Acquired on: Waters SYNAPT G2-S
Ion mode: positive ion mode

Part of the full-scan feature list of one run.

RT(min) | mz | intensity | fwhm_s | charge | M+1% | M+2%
3.87 | 121.065 | 1.8e3 | 4 | - | - | -
3.87 | 249.146 | 1.3e3 | 5 | - | - | -
3.87 | 251.164 | 1.0e3 | 5 | - | - | -
3.87 | 463.218 | 9.0e2 | 3 | - | - | -
3.87 | 233.152 | 5.5e2 | 6 | - | - | -
3.88 | 265.143 | 2.2e3 | 6 | - | - | -
3.88 | 219.138 | 1.1e3 | 5 | - | - | -
3.88 | 477.102 | 1.0e3 | 5 | - | - | -
3.88 | 201.127 | 4.7e2 | 7 | - | - | -
3.90 | 293.136 | 1.7e3 | 5 | - | - | -
3.90 | 266.139 | 1.6e3 | 6 | - | - | -
3.90 | 376.269 | 9.0e2 | 3 | - | - | -
3.90 | 582.217 | 8.6e2 | 4 | - | - | -
3.90 | 357.088 | 7.8e2 | 8 | - | - | -
3.90 | 139.076 | 7.5e2 | 4 | - | - | -
3.90 | 245.118 | 7.2e2 | 4 | - | - | -
3.90 | 259.097 | 4.1e2 | 27 | - | - | -
3.92 | 516.248 | 1.7e3 | 7 | 1 | 25 | -
3.92 | 217.122 | 8.9e2 | 6 | - | - | -
3.92 | 416.264 | 8.3e2 | 4 | - | - | -
3.92 | 177.164 | 7.9e2 | 4 | - | - | -
3.92 | 411.199 | 5.3e2 | 4 | - | - | -
3.92 | 370.222 | 4.3e2 | 4 | - | - | -
3.92 | 538.228 | 3.5e2 | 6 | - | - | -
3.94 | 171.149 | 4.6e2 | 9 | - | - | -
3.95 | 376.999 | 6.5e2 | 17 | - | - | -
3.95 | 191.143 | 6.1e2 | 4 | - | - | -
3.97 | 137.060 | 5.9e2 | 7 | - | - | -
3.97 | 139.040 | 5.8e2 | 15 | - | - | -
3.97 | 437.033 | 4.1e2 | 6 | - | - | -
3.99 | 249.147 | 1.4e3 | 7 | - | - | -
4.02 | 164.107 | 2.8e3 | 6 | 1 | 10 | -
4.02 | 272.059 | 1.7e3 | 5 | 1 | 14 | -
4.02 | 328.122 | 1.3e3 | 6 | - | - | -
4.02 | 512.155 | 1.0e3 | 5 | - | - | -
4.02 | 130.050 | 4.7e2 | 7 | - | - | -
4.02 | 347.230 | 3.6e2 | 4 | - | - | -
4.04 | 307.165 | 1.4e3 | 5 | - | - | -
4.04 | 166.086 | 7.7e2 | 5 | - | - | -
4.04 | 428.136 | 6.2e2 | 5 | - | - | -
4.04 | 477.102 | 6.0e2 | 6 | - | - | -
4.04 | 399.157 | 5.2e2 | 6 | - | - | -
4.04 | 371.205 | 5.0e2 | 6 | - | - | -
4.04 | 325.144 | 4.2e2 | 4 | - | - | -
4.04 | 339.176 | 3.8e2 | 7 | - | - | -
4.04 | 344.152 | 3.6e2 | 7 | - | - | -
4.07 | 135.117 | 5.5e3 | 5 | - | - | -
4.07 | 392.227 | 4.5e3 | 5 | - | - | -
4.07 | 413.154 | 4.1e3 | 5 | - | - | -
4.07 | 325.176 | 3.7e3 | 5 | 1 | 17 | -
4.07 | 265.144 | 2.3e3 | 5 | - | - | -
4.07 | 177.127 | 2.2e3 | 5 | - | - | -
4.07 | 264.121 | 2.1e3 | 5 | - | - | -
4.07 | 459.153 | 1.6e3 | 5 | - | - | -
4.07 | 463.087 | 1.5e3 | 5 | - | - | -
4.07 | 295.188 | 1.5e3 | 5 | - | - | -
4.07 | 149.133 | 1.4e3 | 5 | - | - | -
4.07 | 247.134 | 8.7e2 | 6 | - | - | -
4.07 | 213.149 | 8.3e2 | 4 | - | - | -
4.07 | 107.086 | 8.2e2 | 5 | - | - | -
4.07 | 375.201 | 7.4e2 | 5 | - | - | -
4.07 | 295.152 | 7.3e2 | 7 | - | - | -
4.07 | 309.167 | 7.2e2 | 7 | - | - | -
4.07 | 139.077 | 6.4e2 | 6 | - | - | -
4.07 | 133.102 | 6.4e2 | 5 | - | - | -
4.07 | 159.117 | 6.1e2 | 6 | - | - | -
4.07 | 357.192 | 5.7e2 | 4 | - | - | -
4.07 | 481.134 | 5.2e2 | 6 | - | - | -
4.07 | 153.127 | 4.4e2 | 5 | - | - | -
4.07 | 207.078 | 4.3e2 | 5 | - | - | -
4.07 | 209.082 | 4.2e2 | 5 | - | - | -
4.08 | 349.125 | 2.1e3 | 5 | - | - | -
4.08 | 444.222 | 1.2e3 | 3 | - | - | -
4.08 | 267.120 | 9.3e2 | 6 | - | - | -
4.08 | 239.059 | 8.9e2 | 6 | - | - | -
4.08 | 449.178 | 8.8e2 | 5 | - | - | -
4.08 | 223.094 | 6.8e2 | 5 | - | - | -
4.08 | 253.141 | 6.5e2 | 6 | - | - | -
4.08 | 297.167 | 6.4e2 | 3 | - | - | -
4.08 | 137.096 | 6.0e2 | 6 | - | - | -
4.08 | 249.112 | 5.5e2 | 7 | - | - | -
4.08 | 151.076 | 5.2e2 | 8 | - | - | -
4.08 | 426.177 | 4.6e2 | 8 | - | - | -
4.08 | 223.132 | 4.2e2 | 8 | - | - | -
4.08 | 205.123 | 3.5e2 | 8 | - | - | -
4.10 | 165.055 | 1.4e3 | 8 | - | - | -
4.10 | 207.065 | 1.0e3 | 8 | - | - | -
4.10 | 165.092 | 6.6e2 | 6 | - | - | -
4.10 | 131.089 | 5.5e2 | 6 | - | - | -
4.10 | 299.092 | 4.6e2 | 6 | - | - | -
4.10 | 181.123 | 3.9e2 | 7 | - | - | -
4.12 | 347.113 | 1.3e3 | 5 | - | - | -
4.12 | 149.098 | 8.0e2 | 7 | - | - | -
4.14 | 309.087 | 1.2e3 | 5 | - | - | -
4.14 | 459.091 | 1.2e3 | 4 | 1 | 25 | -
4.14 | 243.101 | 9.4e2 | 5 | - | - | -
4.14 | 270.170 | 7.4e2 | 4 | - | - | -
4.14 | 252.160 | 7.1e2 | 5 | - | - | -
4.14 | 175.148 | 5.1e2 | 12 | - | - | -
4.15 | 261.112 | 1.4e3 | 5 | - | - | -
4.15 | 485.118 | 1.1e3 | 5 | - | - | -
4.15 | 177.164 | 1.0e3 | 6 | - | - | -
4.15 | 411.197 | 8.4e2 | 4 | - | - | -
4.17 | 231.076 | 3.7e3 | 4 | 1 | 11 | -
4.17 | 325.151 | 2.6e3 | 5 | 1 | 22 | -
4.17 | 229.122 | 1.7e3 | 4 | 1 | 21 | -
4.17 | 308.147 | 7.1e2 | 4 | - | - | -
4.17 | 185.072 | 4.5e2 | 4 | - | - | -
4.17 | 170.097 | 4.5e2 | 7 | - | - | -
4.19 | 195.138 | 1.3e3 | 4 | - | - | -
4.19 | 220.169 | 1.3e3 | 5 | - | - | -
4.19 | 240.159 | 1.1e3 | 4 | - | - | -
4.19 | 411.162 | 7.7e2 | 4 | - | - | -
4.19 | 145.030 | 6.9e2 | 30 | - | - | -
4.19 | 235.132 | 6.2e2 | 6 | - | - | -
4.19 | 289.142 | 4.5e2 | 4 | - | - | -
4.19 | 159.957 | 4.4e2 | 31 | - | - | -
4.19 | 165.128 | 4.1e2 | 8 | - | - | -
4.19 | 280.154 | 3.7e2 | 10 | - | - | -
4.20 | 233.078 | 1.3e3 | 8 | - | - | -
4.20 | 268.154 | 8.0e2 | 6 | - | - | -
4.20 | 164.107 | 7.0e2 | 5 | - | - | -
4.20 | 249.148 | 5.3e2 | 8 | - | - | -
4.20 | 290.137 | 4.2e2 | 4 | - | - | -
4.20 | 647.271 | 3.8e2 | 4 | - | - | -
4.22 | 151.112 | 6.5e2 | 5 | - | - | -
4.22 | 250.144 | 5.8e2 | 4 | - | - | -
4.24 | 251.162 | 2.9e3 | 6 | 1 | 15 | 11
4.24 | 116.976 | 8.1e2 | 63 | - | - | -
4.24 | 130.009 | 5.7e2 | 21 | - | - | -
4.24 | 497.203 | 5.5e2 | 5 | - | - | -
4.24 | 385.185 | 5.1e2 | 14 | - | - | -
4.26 | 175.150 | 4.2e2 | 20 | - | - | -
4.27 | 161.097 | 4.1e2 | 5 | - | - | -
4.29 | 372.238 | 2.2e3 | 9 | 1 | 25 | -
4.29 | 240.102 | 1.6e3 | 5 | - | - | -
4.29 | 309.161 | 1.0e3 | 6 | - | - | -
4.29 | 133.102 | 7.3e2 | 10 | - | - | -
4.31 | 191.143 | 3.9e3 | 6 | 1 | 14 | -
4.31 | 407.167 | 3.7e3 | 6 | 1 | 16 | -
4.31 | 485.191 | 1.7e3 | 6 | - | - | -
4.31 | 173.132 | 1.5e3 | 8 | - | - | -
4.31 | 209.154 | 1.4e3 | 6 | - | - | -
4.31 | 423.138 | 1.0e3 | 6 | 1 | 17 | -
4.31 | 135.081 | 6.0e2 | 6 | - | - | -
4.34 | 367.175 | 1.0e3 | 6 | - | - | -
4.34 | 195.137 | 8.7e2 | 7 | - | - | -
4.34 | 109.065 | 5.5e2 | 7 | - | - | -
4.34 | 429.149 | 4.4e2 | 6 | - | - | -
4.34 | 231.138 | 4.4e2 | 9 | - | - | -
4.34 | 131.086 | 4.1e2 | 9 | - | - | -
4.34 | 158.005 | 3.6e2 | 29 | - | - | -
4.35 | 237.146 | 2.0e3 | 7 | 1 | 14 | -
4.35 | 301.071 | 7.9e2 | 9 | - | - | -
4.35 | 130.050 | 5.8e2 | 6 | - | - | -
4.35 | 207.101 | 4.4e2 | 21 | - | - | -
4.35 | 167.107 | 4.1e2 | 7 | - | - | -
4.35 | 181.122 | 4.0e2 | 5 | - | - | -
4.35 | 415.193 | 3.7e2 | 6 | - | - | -
4.37 | 103.009 | 5.4e2 | 62 | - | - | -
4.39 | 286.106 | 3.8e2 | 4 | - | - | -
4.39 | 497.141 | 3.8e2 | 7 | - | - | -
4.39 | 413.265 | 3.6e2 | 33 | - | - | -
4.40 | 379.136 | 1.5e3 | 5 | - | - | -
4.40 | 268.154 | 1.1e3 | 6 | - | - | -
4.40 | 299.128 | 1.0e3 | 5 | 1 | 29 | -
4.40 | 281.117 | 1.0e3 | 5 | - | - | -
4.40 | 151.112 | 6.5e2 | 6 | - | - | -
4.40 | 250.143 | 5.2e2 | 8 | - | - | -
4.40 | 290.136 | 4.8e2 | 7 | - | - | -
4.40 | 195.101 | 4.4e2 | 5 | - | - | -
4.40 | 107.049 | 4.3e2 | 10 | - | - | -
4.40 | 226.074 | 4.0e2 | 5 | - | - | -
4.40 | 194.120 | 3.8e2 | 8 | - | - | -
4.40 | 395.110 | 3.6e2 | 4 | - | - | -
4.42 | 451.123 | 5.7e3 | 5 | 1 | 24 | -
4.42 | 473.105 | 2.1e3 | 5 | 1 | 29 | -
4.42 | 149.060 | 2.0e3 | 6 | - | - | -
4.42 | 549.102 | 8.7e2 | 4 | - | - | -
4.42 | 257.080 | 8.5e2 | 8 | - | - | -
4.42 | 489.074 | 6.9e2 | 5 | - | - | -
4.42 | 489.065 | 5.0e2 | 5 | - | - | -
4.42 | 181.050 | 4.7e2 | 5 | - | - | -
4.42 | 535.078 | 4.1e2 | 4 | - | - | -
4.42 | 221.154 | 3.7e2 | 10 | - | - | -
4.42 | 369.028 | 3.7e2 | 4 | - | - | -
4.42 | 495.086 | 3.6e2 | 4 | - | - | -
4.44 | 259.096 | 1.0e3 | 5 | - | - | -
4.44 | 497.068 | 7.5e2 | 5 | - | - | -
4.44 | 475.083 | 6.5e2 | 5 | - | - | -
4.46 | 141.959 | 6.0e2 | 50 | - | - | -
4.47 | 339.057 | 4.6e2 | 11 | - | - | -
4.47 | 183.102 | 3.8e2 | 8 | - | - | -
4.49 | 223.095 | 6.1e2 | 4 | - | - | -
4.49 | 360.146 | 4.4e2 | 8 | 1 | 36 | -
4.51 | 412.142 | 5.5e3 | 5 | 1 | 22 | -
4.51 | 277.046 | 2.7e3 | 5 | 1 | 12 | -
4.51 | 325.212 | 2.5e3 | 5 | - | - | -
4.51 | 364.138 | 1.6e3 | 5 | - | - | -
4.51 | 239.059 | 1.3e3 | 5 | - | - | -
